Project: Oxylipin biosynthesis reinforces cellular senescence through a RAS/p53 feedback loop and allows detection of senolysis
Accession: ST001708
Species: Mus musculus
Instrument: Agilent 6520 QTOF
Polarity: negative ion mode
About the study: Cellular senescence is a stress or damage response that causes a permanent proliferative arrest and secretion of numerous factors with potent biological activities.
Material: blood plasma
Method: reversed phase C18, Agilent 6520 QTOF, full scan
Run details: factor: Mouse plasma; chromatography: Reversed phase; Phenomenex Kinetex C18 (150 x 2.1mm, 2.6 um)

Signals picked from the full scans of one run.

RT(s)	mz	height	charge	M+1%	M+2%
1383	613.541	4.3e4	1	42	-
1387	281.248	1.5e5	1	20	-
1388	139.076	3.5e3	-	-	-
1389	639.554	1.1e4	1	48	24
1389	185.190	3.8e3	-	-	-
1389	199.168	3.1e3	-	-	-
1392	363.251	7.3e3	-	-	-
1395	362.941	3.2e3	-	-	-
1398	1033.988	2.2e5	1	22	-
1405	154.973	3.1e4	-	-	-
1410	384.935	1.6e4	-	-	-
1413	420.331	6.6e3	-	-	-
1413	249.964	2.9e3	-	-	-
1414	204.970	5.7e3	-	-	-
1416	248.960	5.2e4	-	-	-
1416	419.328	4.5e4	-	-	-
1417	723.591	2.7e3	-	-	-
1418	129.056	4.2e3	-	-	-
1419	417.322	1.0e6	1	25	-
1419	403.306	1.1e4	-	-	-
1422	393.278	1.2e4	-	-	-
1422	395.278	4.6e3	-	-	-
1424	110.984	9.1e3	-	-	-
1425	520.910	9.5e3	-	-	-
1428	404.310	2.9e3	-	-	-
1450	1035.992	9.6e3	-	-	-
1455	767.386	3.3e3	-	-	-
1461	711.289	5.4e4	1	39	15
1461	389.304	3.5e3	-	-	-
1465	269.248	1.6e4	1	22	-
1468	1033.988	2.2e5	-	-	-
1472	268.954	2.7e3	-	-	-
1477	520.907	3.0e3	-	-	-
1489	493.424	2.7e3	1	43	-
1504	685.588	4.3e3	-	-	-
1507	362.941	3.6e3	-	-	-
1510	199.168	3.1e3	-	-	-
1513	389.306	5.5e3	-	-	-
1518	141.089	2.6e3	-	-	-
1521	139.076	2.9e3	-	-	-
1540	384.935	8.6e3	-	-	-
1540	759.560	2.8e3	-	-	-
1540	981.166	2.6e3	-	-	-
1546	590.520	4.0e3	-	-	-
1549	419.239	5.8e3	-	-	-
1549	204.970	4.0e3	-	-	-
1549	213.149	2.6e3	-	-	-
1550	139.076	3.4e3	-	-	-
1552	366.270	4.4e3	-	-	-
1554	589.517	9.8e3	-	-	-
1554	857.520	5.5e3	-	-	-
1554	325.251	4.9e3	-	-	-
1555	365.267	1.6e4	-	-	-
1555	199.167	3.0e3	-	-	-
1557	858.524	2.7e3	-	-	-
1558	283.264	6.3e5	1	20	2
1559	1035.991	9.1e3	-	-	-
1561	608.231	3.1e3	-	-	-
1570	141.088	2.6e3	-	-	-
1571	443.251	3.8e3	-	-	-
1572	833.523	2.7e3	1	58	-
1574	857.606	2.6e3	-	-	-
1575	309.279	5.0e3	-	-	-
1577	883.537	3.5e3	1	53	-
1578	281.247	3.5e3	-	-	-
1580	257.169	2.8e3	-	-	-
1583	226.978	9.7e3	-	-	-
1586	680.320	7.1e3	1	37	-
1586	443.248	6.7e3	-	-	-
1586	655.422	5.0e3	-	-	-
1586	229.175	2.7e3	-	-	-
1586	257.172	2.6e3	-	-	-
1588	205.159	4.1e3	1	21	-
1589	679.317	1.6e4	-	-	-
1592	431.140	8.4e3	-	-	-
1593	359.154	3.3e3	-	-	-
1604	325.308	3.8e3	-	-	-
1604	728.270	3.7e3	-	-	-
1607	445.353	1.6e4	-	-	-
1607	727.266	8.4e3	-	-	-
1608	281.243	3.2e3	-	-	-
1609	229.176	2.7e3	-	-	-
1613	446.357	5.0e3	-	-	-
1616	773.631	6.3e3	-	-	-
1616	686.591	3.2e3	-	-	-
1620	297.273	5.0e3	1	21	-
1625	229.176	2.8e3	-	-	-
1631	1035.992	9.5e3	-	-	-
1634	409.314	8.3e3	-	-	-
1637	199.168	3.9e3	-	-	-
1640	857.611	3.8e3	-	-	-
1643	1009.207	3.2e3	-	-	-
1644	747.632	3.2e3	-	-	-
1645	257.174	3.4e3	-	-	-
1646	213.148	3.2e3	-	-	-
1646	681.552	2.6e3	-	-	-
1648	159.069	2.6e3	-	-	-
1652	297.277	7.2e3	-	-	-
1655	165.041	4.7e3	-	-	-
1657	395.378	2.9e3	-	-	-
1658	885.551	7.4e3	1	55	28
1658	313.080	4.5e3	-	-	-
1659	169.086	3.1e3	-	-	-
1661	746.243	3.2e3	-	-	-
1664	91.022	8.3e3	-	-	-
1664	149.010	4.2e3	-	-	-
1670	145.052	2.6e3	-	-	-
1671	239.060	6.5e3	-	-	-
1672	223.028	1.0e4	-	-	-
1672	199.168	4.8e3	-	-	-
1672	153.091	3.6e3	-	-	-
1674	879.511	3.1e3	-	-	-
1677	762.621	2.9e3	-	-	-
1677	518.351	2.8e3	-	-	-
1679	465.439	6.5e3	-	-	-
1679	803.595	3.0e3	-	-	-
1680	915.598	4.8e4	1	62	22
1682	155.104	3.5e3	-	-	-
1683	417.322	8.0e3	-	-	-
1683	256.236	6.3e3	-	-	-
1683	213.143	3.4e3	-	-	-
1683	918.610	3.1e3	-	-	-
1683	670.562	2.6e3	-	-	-
1684	199.164	4.9e3	-	-	-
1685	127.040	8.6e3	-	-	-
1685	127.073	4.0e3	-	-	-
1686	913.585	6.9e3	-	-	-
1686	704.594	2.6e3	-	-	-
1687	1023.222	3.3e3	1	50	-
1688	803.604	2.9e3	-	-	-
1689	285.032	4.4e3	-	-	-
1689	637.268	4.3e3	-	-	-
1689	935.577	4.2e3	-	-	-
1689	710.647	3.7e3	-	-	-
1689	642.563	3.0e3	-	-	-
1692	914.588	4.8e3	-	-	-
1694	564.344	8.8e3	1	44	-
1695	636.262	1.4e4	-	-	-
1696	145.052	2.7e3	-	-	-
1696	213.144	2.6e3	-	-	-
1698	793.603	2.8e3	-	-	-
1700	297.242	3.0e3	-	-	-
1700	185.186	2.6e3	-	-	-
1701	885.551	6.9e3	1	59	-
1702	747.633	6.3e3	-	-	-
1702	257.174	4.1e3	-	-	-
1704	863.613	2.9e3	-	-	-
1705	803.598	3.1e3	-	-	-
1707	213.148	3.8e3	-	-	-
1707	479.445	3.5e3	1	45	-
1707	628.521	2.9e3	-	-	-
1707	824.450	2.7e3	-	-	-
1713	389.305	4.6e3	-	-	-
1713	710.649	4.0e3	-	-	-
1713	839.584	3.1e3	-	-	-
1715	155.071	3.2e3	-	-	-
1715	145.052	3.0e3	-	-	-
1715	141.050	2.7e3	-	-	-
1715	157.085	2.6e3	-	-	-
1717	297.238	2.7e3	-	-	-
1718	185.188	2.9e3	-	-	-
1718	563.525	2.8e3	-	-	-
1719	491.358	2.8e3	-	-	-
1720	143.068	2.6e3	-	-	-
1722	321.175	3.5e3	-	-	-
1722	863.610	3.4e3	-	-	-
1723	257.173	3.7e3	-	-	-
1724	765.540	3.0e3	-	-	-
1725	763.632	2.7e3	-	-	-
1726	803.604	3.5e3	-	-	-
1728	774.635	1.1e4	-	-	-
1728	839.569	6.0e3	-	-	-
1728	337.310	2.6e3	-	-	-
1728	776.636	2.6e3	-	-	-
1731	838.560	8.6e3	-	-	-
1731	384.935	5.6e3	-	-	-
1731	846.676	3.8e3	-	-	-
1732	764.526	6.5e3	-	-	-
1732	97.065	4.1e3	-	-	-
1732	863.588	3.9e3	-	-	-
1733	199.164	4.0e3	-	-	-
1734	311.295	5.5e4	-	-	-
1734	695.297	5.6e3	-	-	-
1734	642.563	3.0e3	-	-	-
1735	153.090	3.5e3	-	-	-
1735	647.614	3.5e3	-	-	-
1735	431.337	2.9e3	-	-	-
1736	788.527	3.6e3	-	-	-
1736	143.069	2.7e3	-	-	-
1737	312.298	1.2e4	-	-	-
1737	862.561	4.8e3	-	-	-
1737	879.510	4.7e3	-	-	-
1738	87.009	7.2e3	-	-	-
1738	169.086	3.5e3	-	-	-
1739	479.452	3.0e3	-	-	-
1740	748.387	1.7e4	-	-	-
1740	199.167	4.5e3	-	-	-
1740	707.614	3.4e3	-	-	-
1740	858.621	2.7e3	-	-	-
1741	141.090	4.1e3	-	-	-
1742	490.328	1.3e4	-	-	-
1743	774.636	1.1e4	-	-	-
1743	703.595	8.4e3	-	-	-
1743	1037.239	3.7e3	-	-	-
1743	769.391	2.6e3	-	-	-
1746	708.650	2.8e4	-	-	-
1746	229.171	2.7e3	-	-	-
1747	127.073	4.4e3	-	-	-
1748	479.450	3.0e3	-	-	-
1751	131.070	2.9e3	-	-	-
1751	171.096	2.6e3	-	-	-
1752	200.120	2.8e3	-	-	-
1752	795.589	2.7e3	-	-	-
1752	776.641	2.6e3	-	-	-
1754	423.403	2.7e3	-	-	-
1755	887.558	7.0e3	-	-	-
1755	747.632	6.4e3	-	-	-
1758	885.550	3.8e4	1	55	-
1758	697.559	5.2e3	-	-	-
1758	879.509	4.4e3	-	-	-
1759	297.245	3.2e3	-	-	-
1760	577.518	3.9e3	-	-	-
1760	157.086	2.7e3	-	-	-
1767	577.522	5.1e3	1	39	47
1768	680.605	2.6e3	-	-	-
1768	763.635	2.6e3	-	-	-
1769	213.144	2.9e3	-	-	-
1770	141.090	4.6e3	-	-	-
1771	774.276	5.0e3	-	-	-
1771	229.178	3.9e3	-	-	-
1771	704.597	2.9e3	-	-	-
1771	491.360	2.8e3	-	-	-
1773	101.061	9.6e3	-	-	-
1773	367.356	5.4e3	1	40	-
1774	642.566	3.8e3	-	-	-
1774	824.445	3.1e3	-	-	-
1776	185.187	3.0e3	-	-	-
1777	698.556	2.7e3	-	-	-
1781	479.455	2.7e3	-	-	-
1783	804.451	9.3e3	-	-	-
1783	889.587	3.6e3	-	-	-
1785	113.989	1.5e4	-	-	-
1785	145.053	3.1e3	-	-	-
1786	186.103	5.2e3	-	-	-
1786	707.618	3.8e3	-	-	-
1786	863.612	3.5e3	-	-	-
1786	793.612	3.0e3	-	-	-
1786	873.695	2.6e3	1	50	-
1787	633.608	2.6e3	-	-	-
1788	465.452	3.7e3	-	-	-
1788	701.564	3.5e3	-	-	-
1789	774.636	1.2e4	-	-	-
1789	1035.989	9.4e3	-	-	-
1789	888.575	6.0e3	-	-	-
1789	628.522	2.9e3	-	-	-
1791	155.104	3.3e3	-	-	-
1791	814.541	3.1e3	-	-	-
1791	157.085	2.9e3	-	-	-
1792	797.417	4.4e3	-	-	-
1792	491.356	3.1e3	-	-	-
1792	763.633	2.7e3	-	-	-
1793	591.544	3.3e3	1	47	-
1795	861.558	5.8e3	-	-	-
1795	711.448	3.1e3	-	-	-
1796	223.028	5.5e3	-	-	-
1797	127.073	4.8e3	-	-	-
1798	805.455	5.0e3	-	-	-
1798	1051.253	4.5e3	-	-	-
1798	658.557	3.7e3	-	-	-
1798	862.559	3.7e3	-	-	-
1798	213.147	3.4e3	-	-	-
1798	757.603	3.4e3	-	-	-
1799	297.244	3.1e3	-	-	-
1801	1033.988	2.6e5	-	-	-
1801	795.412	4.0e4	-	-	-
1801	165.042	3.3e3	-	-	-
1802	747.632	7.8e3	1	28	-
1803	87.045	9.5e3	-	-	-
1803	75.008	5.7e3	-	-	-
1804	199.169	4.2e3	-	-	-
1804	863.616	4.0e3	-	-	-
1804	776.637	3.2e3	-	-	-
1804	704.594	2.8e3	-	-	-
1807	796.411	1.4e4	-	-	-
1807	473.384	1.3e4	-	-	-
1807	838.563	6.5e3	1	56	-
1807	907.544	3.4e3	-	-	-
1809	764.525	4.9e3	-	-	-
1810	384.935	5.8e3	-	-	-
1810	847.682	3.1e3	-	-	-
1812	169.086	3.9e3	-	-	-
1812	465.458	3.5e3	-	-	-
1812	125.059	3.2e3	-	-	-
1813	657.557	1.8e4	-	-	-
1813	474.387	4.1e3	-	-	-
1813	762.623	3.5e3	-	-	-
1813	239.061	3.4e3	-	-	-
1813	297.243	2.9e3	-	-	-
1813	795.590	2.7e3	-	-	-
1815	700.563	6.9e3	-	-	-
1816	721.365	2.7e3	-	-	-
1818	127.073	4.6e3	-	-	-
1818	803.608	3.1e3	-	-	-
1818	221.154	2.6e3	-	-	-
1819	824.445	3.3e3	-	-	-
1820	646.613	4.9e3	-	-	-
1820	97.030	3.3e3	-	-	-
1821	117.056	1.4e4	1	9	-
1821	491.327	6.6e3	-	-	-
1822	794.408	1.0e5	-	-	-
1822	720.359	6.6e3	-	-	-
1822	697.561	5.5e3	-	-	-
1822	229.175	4.3e3	-	-	-
1822	752.332	3.5e3	-	-	-
1822	110.984	3.0e3	-	-	-
1824	99.044	6.9e3	-	-	-
1824	155.070	3.5e3	-	-	-
1824	139.040	3.4e3	-	-	-
1824	169.085	3.3e3	-	-	-
1824	143.035	2.8e3	-	-	-
1825	1034.991	5.2e4	-	-	-
1825	698.566	2.9e3	-	-	-
1826	153.090	4.1e3	-	-	-
1828	287.995	2.9e3	-	-	-
1828	865.616	2.7e3	-	-	-
1829	110.985	5.8e3	-	-	-
1829	804.596	2.6e3	-	-	-
1830	649.632	1.4e4	-	-	-
1830	111.044	4.5e3	-	-	-
1831	257.174	4.4e3	-	-	-
1831	658.558	3.6e3	-	-	-
1831	704.597	3.0e3	-	-	-
1832	199.165	4.7e3	-	-	-
1832	115.040	4.6e3	-	-	-
1833	139.108	2.7e3	-	-	-
1834	656.555	7.1e4	-	-	-
1834	706.634	5.5e3	-	-	-
1834	936.578	2.6e3	-	-	-
1835	183.174	1.3e4	-	-	-
1835	381.368	4.2e3	-	-	-
1835	579.524	3.1e3	-	-	-
1836	153.056	3.6e3	-	-	-
1836	155.104	3.0e3	-	-	-
1837	684.587	1.9e5	-	-	-
1838	451.449	5.0e3	-	-	-
1838	325.308	3.9e3	-	-	-
1839	729.595	1.1e4	-	-	-
1839	790.545	3.7e3	-	-	-
1839	157.084	2.9e3	-	-	-
1840	665.297	8.3e3	1	43	-
1841	661.610	3.0e3	1	50	-
1842	395.386	7.2e3	-	-	-
1843	683.584	4.3e5	-	-	-
1843	655.552	1.7e5	-	-	-
1843	664.293	2.3e4	-	-	-
1843	669.564	7.2e3	-	-	-
1843	681.573	5.9e3	-	-	-
1843	213.147	4.4e3	-	-	-
1843	325.305	2.8e3	-	-	-
1845	650.633	4.0e3	-	-	-
1846	685.589	4.8e4	-	-	-
1846	654.254	4.5e3	-	-	-
1846	321.174	4.0e3	-	-	-
1846	858.617	3.2e3	-	-	-
1846	815.579	2.7e3	-	-	-
1848	688.548	7.7e3	-	-	-
1848	85.030	4.4e3	-	-	-
1848	714.509	2.8e3	-	-	-
1849	935.575	6.0e3	-	-	-
1849	608.247	5.2e3	-	-	-
1849	788.541	3.5e3	-	-	-
1849	711.325	3.1e3	-	-	-
1849	789.551	2.8e3	-	-	-
1849	682.571	2.8e3	-	-	-
1851	687.545	1.7e4	-	-	-
1851	591.547	2.6e3	-	-	-
1852	686.592	1.1e4	-	-	-
1852	641.561	7.0e3	-	-	-
1852	879.509	5.7e3	-	-	-
1855	709.652	1.5e4	-	-	-
1855	906.538	6.1e3	-	-	-
1856	648.629	2.9e4	-	-	-
1856	788.549	4.0e3	-	-	-
1857	281.247	6.2e3	-	-	-
1857	114.991	3.7e3	-	-	-
1857	741.535	2.6e3	-	-	-
1858	761.584	1.9e4	1	55	-
1858	775.637	7.7e3	-	-	-
1858	710.651	4.8e3	-	-	-
1858	866.591	3.3e3	-	-	-
1859	790.539	8.7e3	1	54	-
1860	185.187	3.5e3	-	-	-
1861	627.517	6.9e3	-	-	-
1861	593.538	3.5e3	1	39	-
1861	757.609	3.5e3	-	-	-
1863	103.040	6.6e3	-	-	-
1864	115.075	6.7e3	-	-	-
1864	730.596	3.5e3	-	-	-
1864	297.242	3.0e3	-	-	-
1865	864.578	1.2e4	-	-	-
